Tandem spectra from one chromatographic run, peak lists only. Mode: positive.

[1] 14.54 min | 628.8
114.2=23.4
223.3=44.6
225.3=13.7
285.3=29.8
297.4=10.2
299.4=32.0
355.4=100.0
356.4=29.9
359.4=19.7
371.5=90.9
372.5=27.3
373.5=7.8
429.5=15.0
445.6=16.4

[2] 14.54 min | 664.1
383.5=15.4
439.6=42.5
440.6=12.6
495.8=100.0
496.8=35.1
551.9=55.0
552.9=22.5
608.0=45.0
609.0=22.5
664.1=33.6

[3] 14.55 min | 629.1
91.1=31.5
223.3=58.9
224.3=20.7
225.3=24.8
285.3=58.8
286.3=28.9
299.4=36.7
355.4=100.0
356.4=99.8
359.4=23.6
371.5=62.8
372.5=79.2
415.7=20.6
629.0=26.8

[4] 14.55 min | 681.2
383.5=6.6
439.6=33.3
440.6=8.0
495.8=100.0
496.8=34.0
551.9=66.2
552.9=27.8
608.0=55.3
609.0=27.8
664.1=67.8
665.1=40.8

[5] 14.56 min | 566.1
281.6=33.5
282.6=100.0
283.6=20.6
299.6=32.5
300.6=7.8
309.6=31.5
310.6=97.2
311.6=24.1
327.7=32.5
328.7=8.7
566.1=59.2

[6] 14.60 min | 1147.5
173.5=18.7
285.3=49.4
299.4=52.6
300.4=20.4
355.4=100.0
356.4=35.7
357.4=29.4
359.4=53.7
360.4=19.9
371.5=40.6
429.5=36.6
430.5=19.8
431.5=19.1
445.6=18.3

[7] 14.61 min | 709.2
173.5=50.9
439.6=17.7
440.6=25.3
495.8=38.7
496.8=82.5
497.8=17.9
551.9=20.1
552.9=63.0
553.9=18.8
608.0=9.2
609.0=63.9
610.0=18.9
665.1=100.0
666.1=38.1

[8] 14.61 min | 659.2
87.1=7.2
89.1=80.8
90.2=7.3
92.7=6.7
101.2=8.1
133.2=96.1
134.2=8.5
146.8=7.4
146.9=7.9
173.5=12.9
177.3=35.8
459.7=100.0
460.7=16.7
659.2=50.8

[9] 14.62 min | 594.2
309.6=35.4
310.6=100.0
311.6=21.1
327.7=35.5
328.7=9.0
594.2=43.0

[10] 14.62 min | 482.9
89.1=61.3
133.2=44.8
177.3=16.5
195.3=4.3
239.4=4.0
283.5=100.0
284.5=9.9
465.8=6.7
482.9=6.4

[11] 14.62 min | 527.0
89.1=65.4
130.2=5.1
133.2=64.1
134.2=4.4
173.5=10.8
177.3=16.8
327.5=100.0
328.5=19.6
509.9=7.0
527.0=17.0

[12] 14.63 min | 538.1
173.5=5.2
281.6=33.6
282.6=100.0
283.6=20.2
299.6=38.7
300.6=9.4
538.1=34.5

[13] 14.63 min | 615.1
87.1=5.3
89.1=100.0
133.2=83.1
173.5=4.1
177.3=25.4
183.4=4.2
221.4=5.5
283.5=5.4
371.6=4.5
415.7=95.4
416.7=22.1
598.1=5.9
615.1=40.5

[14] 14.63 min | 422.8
71.2=25.1
85.2=27.9
87.1=7.1
89.1=96.4
109.2=6.5
130.2=8.5
133.2=50.7
151.2=6.8
173.5=13.4
173.5=18.2
177.3=14.8
195.3=79.8
405.8=100.0
406.8=19.3

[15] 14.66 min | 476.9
90.7=5.9
111.2=6.3
135.3=8.4
149.2=5.8
153.3=6.4
173.5=18.6
229.4=7.0
243.4=37.7
257.4=100.0
258.4=10.6
273.4=14.4
274.2=6.2
287.5=16.4
327.6=9.2

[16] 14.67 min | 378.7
69.1=8.4
71.2=25.6
85.2=17.7
89.1=100.0
123.2=5.7
130.2=13.7
133.2=28.8
151.2=92.8
173.5=45.6
195.3=10.6
210.4=5.2
338.7=5.9
361.7=30.9
362.7=6.9

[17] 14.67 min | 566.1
281.6=23.8
282.6=53.3
282.6=25.9
283.6=100.0
284.6=51.2
299.6=16.8
300.6=21.5
310.6=39.7
310.6=31.5
311.6=85.4
311.6=16.7
312.6=59.8
328.7=29.0
329.7=22.5

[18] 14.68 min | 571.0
89.1=93.2
90.1=9.8
130.2=8.8
133.2=75.2
173.5=8.1
173.5=9.1
177.3=29.3
221.4=4.4
283.5=6.5
312.6=8.0
327.5=5.2
371.6=100.0
372.6=21.4
571.0=20.0

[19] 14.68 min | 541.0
89.1=72.8
133.2=61.1
134.2=6.5
173.5=21.4
177.3=19.4
283.6=4.6
327.5=100.0
328.5=23.7
523.9=5.5
541.0=13.1

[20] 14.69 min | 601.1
87.1=6.8
89.1=97.1
93.5=7.4
101.2=12.3
133.2=100.0
135.2=6.6
173.5=9.8
177.3=23.3
221.4=11.0
371.6=13.0
415.7=73.0
416.7=16.4
584.0=13.4
601.1=33.9

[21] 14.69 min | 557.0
87.1=5.3
89.1=100.0
111.2=5.0
130.2=11.1
133.2=88.5
134.2=5.7
173.5=6.1
173.5=16.3
177.3=23.6
283.5=6.7
327.5=11.7
371.6=80.9
372.6=20.7
557.0=19.3

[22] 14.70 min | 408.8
89.1=48.8
107.2=4.4
133.2=28.8
151.2=6.3
173.5=4.9
177.3=5.4
195.3=100.0
196.3=5.2
197.4=4.8
391.7=5.0

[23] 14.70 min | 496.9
89.1=94.6
90.2=15.2
133.2=63.3
134.2=9.3
149.2=12.7
173.5=45.3
177.3=22.3
195.3=9.4
239.4=9.9
283.5=100.0
284.5=54.7
417.7=9.6
449.8=16.2
481.8=11.3

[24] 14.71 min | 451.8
89.1=41.7
133.2=39.6
151.2=4.3
163.3=4.3
177.3=6.8
195.3=5.0
239.4=100.0
317.5=4.8
343.5=4.3
451.8=19.7

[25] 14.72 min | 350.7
71.2=12.8
89.1=62.6
110.5=6.0
133.2=13.1
146.8=6.1
146.8=8.0
146.9=7.0
151.2=100.0
152.3=5.7
173.5=9.7
174.3=5.7
184.7=5.8
188.3=5.7
237.7=6.0

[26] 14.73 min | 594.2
309.6=31.9
310.6=100.0
311.6=23.1
327.7=31.9
328.7=7.6
594.2=31.4

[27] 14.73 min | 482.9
89.1=85.6
133.2=66.2
134.2=5.1
173.5=5.1
177.3=18.1
195.3=5.5
239.4=4.1
283.5=100.0
284.5=13.7
465.8=6.1
482.9=5.0

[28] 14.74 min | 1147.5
225.3=17.8
285.3=49.8
299.4=57.6
300.4=19.9
355.4=100.0
356.4=40.5
357.4=28.1
359.4=61.3
360.4=28.1
361.4=21.2
371.5=32.0
429.5=34.1
430.5=18.7
431.5=19.6

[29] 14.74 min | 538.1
173.5=5.9
281.6=34.3
282.6=100.0
283.6=21.4
299.6=33.4
300.6=8.1
538.1=31.7

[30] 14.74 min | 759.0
149.2=19.1
167.2=19.8
239.3=21.1
281.3=28.3
299.4=100.0
300.4=20.0
345.3=17.6
355.4=25.1
359.4=39.3
415.4=28.6
429.5=28.3
503.6=39.6
504.6=22.3
759.0=20.6

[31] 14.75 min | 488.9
121.2=21.8
135.3=22.6
149.3=25.0
167.3=20.9
173.5=33.3
181.3=17.9
203.3=42.7
231.4=49.8
245.4=100.0
259.4=89.3
273.5=51.7
287.5=44.2
457.8=42.5
458.8=19.6

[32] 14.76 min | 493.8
71.9=2.1
79.0=2.3
90.9=2.2
103.7=1.9
108.7=2.0
124.5=1.9
148.5=2.2
173.5=24.3
176.0=2.1
176.2=2.2
217.0=2.2
483.5=2.2
493.8=100.0
493.9=12.1

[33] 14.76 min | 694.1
115.2=13.1
117.2=19.8
173.5=35.3
173.6=14.7
175.3=11.9
233.4=9.5
309.6=96.1
311.6=100.0
439.6=15.5
495.8=51.0
551.9=34.2
608.0=32.9
664.1=50.9
694.1=71.0

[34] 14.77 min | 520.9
89.1=4.2
125.2=4.3
173.5=8.7
229.4=100.0
230.4=13.2
303.5=11.8

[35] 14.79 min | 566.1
281.6=32.5
282.6=100.0
283.6=18.8
299.6=35.0
300.6=8.6
309.6=32.7
310.6=97.1
311.6=22.0
327.7=32.9
328.7=8.5
566.1=54.3

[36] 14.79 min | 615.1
87.1=4.6
89.1=100.0
90.2=4.5
109.2=4.2
133.2=81.3
134.2=4.2
173.5=6.1
173.5=9.6
177.3=18.3
221.4=5.8
265.5=4.7
415.7=70.7
416.7=20.4
615.1=33.7

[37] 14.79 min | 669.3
173.5=26.1
283.5=100.0
284.5=16.9
311.6=94.8
312.6=21.8
669.3=56.3

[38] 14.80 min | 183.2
60.0=22.9
73.0=5.1
101.1=4.6
114.1=14.5
119.1=33.8
142.1=100.0
155.1=16.5
173.5=39.9
183.2=4.9
183.2=9.8
183.4=6.9

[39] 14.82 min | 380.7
71.2=4.4
89.1=51.6
92.5=4.1
130.2=5.0
133.2=30.4
151.2=5.8
173.5=25.3
177.3=4.7
195.3=100.0
196.3=5.5
363.7=8.7
371.4=4.0

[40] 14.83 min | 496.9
89.1=100.0
90.2=16.3
133.2=77.8
134.2=14.4
173.5=15.8
173.5=9.2
177.3=23.9
239.4=9.7
259.4=12.1
283.5=83.3
284.5=59.6
285.5=10.2
449.8=21.9
481.9=9.0

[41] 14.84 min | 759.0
149.2=20.7
167.2=22.8
173.5=25.8
225.3=19.8
239.3=19.9
281.3=27.2
299.4=100.0
300.4=36.7
355.4=19.9
359.4=35.7
360.4=23.0
429.5=22.5
430.5=27.1
504.6=21.9

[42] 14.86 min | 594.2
309.6=32.7
310.6=100.0
311.6=20.9
327.7=28.4
328.7=7.4
594.2=35.4

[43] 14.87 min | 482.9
89.1=63.6
133.2=45.2
177.3=14.3
283.5=100.0
284.5=13.9
465.8=6.4
482.9=6.9

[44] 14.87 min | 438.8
89.1=47.0
133.2=42.0
151.2=4.6
177.3=7.0
239.4=100.0
240.4=7.0
421.8=5.9

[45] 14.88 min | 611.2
173.5=31.3
281.6=28.0
282.6=80.7
283.6=12.6
299.6=29.6
300.6=6.9
309.6=28.5
310.6=80.6
311.6=13.3
327.7=29.3
328.7=5.7
566.1=100.0
567.1=46.0

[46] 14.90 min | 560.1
89.1=10.6
105.3=6.2
149.1=6.4
155.2=6.3
173.5=10.3
173.5=51.6
174.4=6.5
224.9=6.0
310.2=6.0
344.9=5.7
347.2=6.3
450.2=5.9
560.0=7.7
560.1=100.0

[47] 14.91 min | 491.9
74.2=7.6
157.3=10.1
173.5=11.7
173.5=17.2
173.6=7.4
205.7=6.8
286.5=8.6
299.5=29.6
300.5=50.7
301.5=7.1
329.6=8.3
491.8=10.4
491.9=100.0
491.9=10.9

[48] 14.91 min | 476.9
125.2=5.9
173.5=6.9
203.3=5.3
229.4=100.0
230.4=11.8
259.4=19.8

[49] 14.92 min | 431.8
105.1=10.0
147.2=14.5
148.2=100.0
149.2=9.4
165.3=52.8
173.5=11.5
309.6=27.9
310.6=9.5
310.6=4.5
431.8=27.2

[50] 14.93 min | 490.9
89.1=9.2
173.5=17.0
173.5=16.6
271.5=16.1
285.5=100.0
286.5=18.1
299.5=43.5
300.5=5.7
315.5=10.5
329.6=16.4
341.6=5.6
361.6=7.1
417.7=6.1
473.8=7.9

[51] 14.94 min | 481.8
89.1=52.7
133.2=42.9
177.3=15.7
283.5=100.0
465.8=8.9
481.8=8.5

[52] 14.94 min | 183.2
60.0=14.5
114.1=13.5
119.1=30.7
132.1=4.5
142.1=100.0
155.1=18.6
173.5=24.4
183.2=5.1
183.2=9.9
183.4=5.9

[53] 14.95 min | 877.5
114.4=8.5
133.2=8.5
141.5=8.1
168.1=7.8
172.5=8.3
173.5=100.0
174.8=8.8
188.6=8.6
196.0=9.8
214.2=8.8
359.8=10.8
671.8=10.9
753.7=11.1
755.9=10.7

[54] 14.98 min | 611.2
173.5=19.0
281.6=23.5
282.6=51.2
283.6=11.7
299.6=25.5
300.6=4.3
309.6=22.4
310.6=49.0
311.6=9.9
327.7=22.4
566.1=100.0
567.1=48.9

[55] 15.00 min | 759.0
114.2=17.3
167.2=24.5
173.5=34.8
225.3=16.0
239.3=33.9
299.4=100.0
300.4=21.1
322.4=15.4
355.4=25.9
359.4=38.9
415.4=18.8
429.5=24.3
503.6=25.1
504.6=19.0

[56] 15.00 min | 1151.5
173.5=100.0
285.3=52.9
286.3=30.6
287.3=38.4
299.4=50.0
355.4=61.5
356.4=60.4
357.4=55.1
358.4=34.4
359.4=27.7
361.4=45.9
373.5=26.8
431.5=26.5
588.1=39.9

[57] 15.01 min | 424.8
89.1=62.4
133.2=46.4
151.2=5.0
177.3=10.7
195.3=12.4
239.4=100.0
240.4=8.0
343.5=16.9
407.7=11.6
424.6=4.8

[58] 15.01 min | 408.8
89.1=47.8
130.2=6.3
133.2=33.4
151.2=5.5
173.5=8.0
177.3=7.0
195.3=100.0
196.3=7.5
197.4=4.7

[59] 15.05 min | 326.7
59.1=6.3
65.7=4.7
73.5=5.4
77.0=4.7
87.8=4.5
88.0=4.6
98.0=5.2
116.2=5.2
142.7=5.6
173.5=36.4
186.4=6.0
215.4=4.7
230.5=5.3
326.7=100.0

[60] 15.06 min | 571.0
87.1=5.3
89.1=87.8
130.2=8.8
133.2=87.2
134.2=8.1
173.5=15.8
177.3=24.7
283.5=4.7
327.5=4.1
371.6=100.0
372.6=21.4
554.0=6.0
571.0=23.9

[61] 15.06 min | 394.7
89.1=50.2
133.2=30.4
151.2=5.2
173.5=6.1
195.3=100.0
196.3=6.5
377.7=5.2

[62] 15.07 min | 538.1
173.5=5.4
281.6=32.2
282.6=100.0
283.6=21.3
299.6=34.5
300.6=7.4
538.1=26.3

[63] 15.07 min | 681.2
173.5=13.9
173.5=39.6
247.3=5.4
439.6=46.9
440.6=8.9
495.8=100.0
496.8=39.6
551.9=55.9
552.9=32.4
608.0=50.6
609.0=24.2
625.1=5.3
664.1=66.0
665.1=45.4

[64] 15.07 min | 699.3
85.2=4.4
105.1=15.9
109.2=13.8
123.2=12.0
137.2=4.5
146.8=5.6
146.9=4.6
151.3=4.4
173.5=7.5
335.6=100.0
336.6=27.0
353.6=63.8
354.6=19.1
699.4=10.7

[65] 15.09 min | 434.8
89.1=4.1
171.3=5.3
173.5=15.6
185.3=21.2
199.4=100.0
200.4=8.1

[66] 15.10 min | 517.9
89.1=5.1
130.0=4.8
133.2=5.4
151.2=10.6
151.4=4.6
172.0=5.0
173.5=6.9
173.5=15.3
200.3=4.8
269.9=5.0
313.0=4.7
447.5=4.6
461.3=4.5
517.9=100.0

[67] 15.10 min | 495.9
89.1=45.7
130.2=5.5
133.2=43.0
173.5=13.2
177.3=12.0
197.4=4.7
283.5=100.0
303.6=5.7
363.6=11.2
399.7=4.8
417.7=4.4
427.7=5.8
477.8=6.2
479.9=6.2

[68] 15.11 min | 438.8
89.1=66.4
90.2=9.8
133.2=58.9
134.2=13.9
151.2=6.4
173.5=19.4
177.3=10.0
195.3=9.1
239.4=100.0
240.4=63.2
283.5=10.9
357.5=18.4
422.8=8.1
423.8=7.8

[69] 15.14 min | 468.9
89.1=62.6
133.2=41.6
173.5=12.9
177.3=14.2
195.3=4.2
239.4=9.9
283.5=100.0
284.5=12.8
451.8=12.0
468.9=4.6

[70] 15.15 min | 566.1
281.6=30.2
282.6=65.1
282.6=40.5
283.6=100.0
284.6=59.7
299.6=28.6
300.6=39.8
301.6=21.4
310.6=42.4
310.6=40.4
311.6=99.8
311.6=28.2
312.6=61.5
328.7=39.1

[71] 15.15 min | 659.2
87.1=11.6
89.1=100.0
130.2=12.7
133.2=94.1
162.7=6.6
168.7=6.2
173.5=11.1
173.5=42.0
177.3=23.8
221.4=7.1
459.7=91.6
460.7=14.4
642.1=6.3
659.2=54.0

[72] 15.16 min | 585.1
89.1=100.0
100.2=4.8
127.7=5.0
133.2=74.6
173.5=5.0
173.5=19.9
177.3=24.0
196.6=4.6
238.2=4.2
327.5=7.7
371.6=90.3
372.6=19.6
405.9=4.8
585.1=27.7

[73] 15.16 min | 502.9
95.2=16.5
149.3=17.5
163.3=21.4
173.5=37.5
173.5=20.3
181.3=15.0
195.4=15.5
217.4=19.9
245.4=70.9
259.4=100.0
260.5=21.1
273.5=69.5
287.5=31.3
471.8=21.6

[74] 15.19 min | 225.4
100.2=4.9
117.1=19.0
118.1=43.6
140.1=49.7
141.1=100.0
144.1=7.6
155.1=5.8
162.1=22.8
173.5=5.7
180.2=4.1
182.2=12.2
185.2=46.9
225.4=13.1

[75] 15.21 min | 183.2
57.0=7.9
60.0=28.6
101.1=31.3
114.1=30.7
119.1=100.0
132.1=4.8
142.1=6.9
142.1=75.7
155.1=6.4
173.5=9.1

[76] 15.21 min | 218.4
57.1=5.9
58.4=3.5
70.1=4.6
71.2=3.6
88.2=14.4
106.2=6.3
137.6=3.3
146.8=5.7
146.9=5.8
146.9=3.2
173.5=6.2
192.0=3.7
200.4=11.4
218.4=100.0

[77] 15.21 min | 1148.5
225.3=22.2
285.3=43.5
299.4=63.9
300.4=28.7
355.4=100.0
356.4=61.9
357.4=49.5
359.4=64.0
360.4=35.7
361.4=30.9
371.5=41.0
372.5=28.1
429.5=36.9
430.5=33.5

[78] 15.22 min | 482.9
89.1=72.6
133.2=52.8
177.3=14.4
239.4=4.3
283.5=100.0
284.5=14.8
465.8=6.6
482.9=5.5

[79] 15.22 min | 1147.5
225.3=15.9
285.3=41.2
299.4=56.0
300.4=16.2
355.4=100.0
356.4=45.5
359.4=59.7
360.4=21.7
371.5=40.6
372.5=22.9
429.5=42.2
430.5=25.3
445.6=18.6
446.6=12.1

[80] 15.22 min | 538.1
281.6=33.9
282.6=100.0
283.6=20.6
299.6=34.4
300.6=8.9
538.1=33.4

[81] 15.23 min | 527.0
89.1=76.9
133.2=70.6
134.2=6.0
177.3=15.7
239.4=4.8
283.5=5.0
327.5=100.0
328.5=20.4
509.9=6.7
527.0=14.8

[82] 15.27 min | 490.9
139.2=5.8
227.4=6.4
243.4=100.0
244.4=12.7
273.4=12.4

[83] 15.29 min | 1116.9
154.5=7.5
173.5=74.0
173.5=65.6
244.0=8.7
263.9=8.8
341.0=9.2
457.7=11.2
526.7=10.2
569.9=84.4
571.0=100.0
600.8=8.7
611.0=22.2
612.0=29.2
903.9=10.3

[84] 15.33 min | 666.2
81.2=5.8
95.2=5.8
146.8=7.2
149.2=9.7
167.2=6.3
173.5=19.4
173.6=6.1
227.4=6.7
319.6=7.9
337.6=100.0
338.6=20.6
666.1=6.9
666.2=11.9
666.2=7.5

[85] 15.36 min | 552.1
173.5=73.2
282.6=100.0
283.6=19.8
295.6=81.8
296.6=11.1
296.6=84.3
296.6=15.8
297.6=21.0
313.6=55.2
314.6=17.2
343.5=10.6
552.1=8.7
552.1=39.9
552.2=29.9

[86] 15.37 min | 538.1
173.5=13.2
281.6=29.5
282.6=89.9
282.6=34.8
283.6=100.0
284.6=11.3
299.6=23.5
300.6=33.3

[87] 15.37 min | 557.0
87.1=7.2
89.1=93.9
130.2=7.1
133.2=93.8
134.2=5.5
173.5=25.3
177.3=26.2
221.4=5.9
283.5=6.2
371.6=100.0
372.6=31.6
539.9=10.2
541.0=6.6
557.0=25.2

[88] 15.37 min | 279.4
68.8=1.1
146.8=1.2
146.8=1.8
173.5=2.0
186.3=1.2
201.2=10.8
219.3=28.3
226.9=1.2
279.4=100.0
279.5=2.0

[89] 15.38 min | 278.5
151.2=13.3
166.3=29.7
173.5=6.3
173.5=14.7
201.2=4.8
219.3=100.0
278.5=44.0

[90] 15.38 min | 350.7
64.7=6.5
73.7=5.9
89.1=73.5
96.7=6.5
101.2=8.3
119.0=5.9
133.2=14.4
151.2=100.0
152.3=6.9
173.5=17.7
210.4=8.0
301.7=6.1
310.6=6.3
321.8=6.0

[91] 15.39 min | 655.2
89.1=5.4
173.5=5.7
173.5=34.9
223.1=4.6
311.6=5.4
311.6=100.0
312.6=18.9
381.3=4.4
536.9=4.4
638.1=6.4
655.2=10.3

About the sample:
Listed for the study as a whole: Synechococcus, environmental samples
Instrument: Orbitrap ID-X
Preparation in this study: Solid-phase extraction (PPL) of marine DOM and algal extracts; LC-MS/MS on Orbitrap ID-X, positive mode, data-dependent MS2.
Method: Orbitrap ID-X, positive mode, MS2
Extract: PPL solid-phase extraction
Material: marine dissolved organic matter
Dataset: DOM Interlab-LCMS 2021 - lab13
MassIVE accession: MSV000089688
